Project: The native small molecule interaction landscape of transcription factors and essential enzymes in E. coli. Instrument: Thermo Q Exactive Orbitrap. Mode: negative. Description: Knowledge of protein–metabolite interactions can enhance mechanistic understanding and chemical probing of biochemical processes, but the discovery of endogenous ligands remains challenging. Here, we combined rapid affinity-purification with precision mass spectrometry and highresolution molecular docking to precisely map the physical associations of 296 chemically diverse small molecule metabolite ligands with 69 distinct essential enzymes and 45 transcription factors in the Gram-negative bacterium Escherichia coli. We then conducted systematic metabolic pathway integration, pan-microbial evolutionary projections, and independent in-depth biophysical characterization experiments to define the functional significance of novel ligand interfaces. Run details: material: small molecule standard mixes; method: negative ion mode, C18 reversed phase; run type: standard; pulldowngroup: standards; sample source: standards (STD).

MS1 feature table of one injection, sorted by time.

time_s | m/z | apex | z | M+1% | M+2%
329 | 318.929 | 6.0e4 | - | - | -
329 | 373.867 | 4.2e4 | - | - | -
329 | 367.248 | 2.5e4 | - | - | -
329 | 430.860 | 2.4e4 | - | - | -
329 | 479.250 | 2.3e4 | - | - | -
329 | 423.886 | 2.3e4 | - | - | -
329 | 329.234 | 2.2e4 | - | - | -
329 | 455.337 | 2.2e4 | - | - | -
329 | 358.922 | 2.0e4 | - | - | -
330 | 337.275 | 6.5e4 | - | - | -
330 | 399.311 | 2.8e4 | - | - | -
331 | 322.906 | 7.2e4 | - | - | -
331 | 305.049 | 4.8e4 | - | - | -
331 | 323.187 | 2.6e4 | - | - | -
331 | 572.863 | 2.3e4 | - | - | -
331 | 622.788 | 2.2e4 | - | - | -
331 | 508.832 | 2.2e4 | - | - | -
331 | 295.889 | 2.1e4 | - | - | -
331 | 512.822 | 2.1e4 | - | - | -
331 | 555.805 | 2.0e4 | - | - | -
331 | 456.858 | 1.9e4 | - | - | -
332 | 407.316 | 3.1e4 | - | - | -
332 | 415.197 | 2.3e4 | - | - | -
332 | 239.067 | 2.0e4 | - | - | -
332 | 229.180 | 2.0e4 | - | - | -
333 | 469.247 | 4.5e4 | - | - | -
333 | 193.926 | 2.6e4 | - | - | -
333 | 524.810 | 2.4e4 | - | - | -
334 | 341.306 | 1.0e5 | 1 | 21 | -
334 | 459.223 | 2.3e4 | - | - | -
334 | 425.102 | 2.1e4 | - | - | -
334 | 173.044 | 2.0e4 | - | - | -
335 | 225.186 | 1.0e5 | - | - | -
335 | 650.813 | 6.5e4 | - | - | -
335 | 360.901 | 4.1e4 | - | - | -
335 | 400.884 | 4.0e4 | - | - | -
335 | 734.760 | 3.0e4 | - | - | -
335 | 407.279 | 2.8e4 | - | - | -
335 | 556.866 | 2.7e4 | - | - | -
335 | 449.186 | 2.3e4 | - | - | -
335 | 766.737 | 2.2e4 | - | - | -
335 | 389.272 | 2.0e4 | - | - | -
336 | 390.860 | 3.3e4 | - | - | -
336 | 467.337 | 3.1e4 | - | - | -
336 | 384.906 | 2.9e4 | - | - | -
336 | 521.830 | 2.0e4 | - | - | -
337 | 395.316 | 8.9e4 | 1 | 27 | -
339 | 413.327 | 1.1e5 | 1 | 33 | -
339 | 685.187 | 2.0e4 | - | - | -
339 | 213.113 | 1.8e4 | - | - | -
340 | 324.882 | 2.3e4 | - | - | -
341 | 365.231 | 2.8e4 | - | - | -
342 | 473.101 | 5.0e4 | - | - | -
342 | 439.343 | 4.8e4 | - | - | -
342 | 411.132 | 3.4e4 | - | - | -
342 | 427.306 | 3.1e4 | - | - | -
342 | 340.879 | 2.9e4 | - | - | -
342 | 481.353 | 2.6e4 | - | - | -
342 | 401.218 | 2.4e4 | - | - | -
343 | 429.159 | 4.4e4 | - | - | -
343 | 439.379 | 2.7e4 | - | - | -
343 | 415.270 | 2.3e4 | - | - | -
343 | 347.077 | 2.0e4 | - | - | -
344 | 281.139 | 2.0e4 | - | - | -
345 | 700.804 | 5.4e4 | - | - | -
345 | 341.877 | 4.8e4 | - | - | -
345 | 413.364 | 4.0e4 | - | - | -
345 | 404.915 | 2.1e4 | - | - | -
346 | 355.322 | 8.3e4 | - | - | -
346 | 411.311 | 4.4e4 | - | - | -
346 | 460.883 | 4.2e4 | - | - | -
346 | 620.815 | 4.2e4 | - | - | -
346 | 466.879 | 3.7e4 | - | - | -
346 | 251.201 | 2.8e4 | - | - | -
346 | 178.999 | 2.3e4 | - | - | -
346 | 295.889 | 2.0e4 | - | - | -
347 | 429.286 | 6.0e4 | - | - | -
347 | 598.830 | 4.0e4 | - | - | -
347 | 634.833 | 3.4e4 | - | - | -
347 | 658.777 | 3.1e4 | - | - | -
347 | 373.905 | 2.6e4 | - | - | -
347 | 483.262 | 2.5e4 | - | - | -
347 | 193.926 | 2.1e4 | - | - | -
348 | 577.165 | 4.9e4 | - | - | -
348 | 483.369 | 3.8e4 | - | - | -
348 | 604.802 | 3.4e4 | - | - | -
348 | 260.902 | 3.1e4 | - | - | -
348 | 239.067 | 2.5e4 | - | - | -
348 | 388.278 | 2.5e4 | - | - | -
349 | 574.825 | 9.9e4 | - | - | -
349 | 554.802 | 2.2e4 | - | - | -
350 | 223.028 | 8.6e4 | - | - | -
351 | 427.343 | 4.2e4 | - | - | -
351 | 301.217 | 4.2e4 | - | - | -
351 | 399.311 | 2.6e4 | - | - | -
351 | 259.013 | 2.5e4 | - | - | -
351 | 578.812 | 2.4e4 | - | - | -
351 | 327.217 | 2.3e4 | - | - | -
351 | 507.836 | 2.2e4 | - | - | -
352 | 394.102 | 9.6e4 | 2 | 49 | -
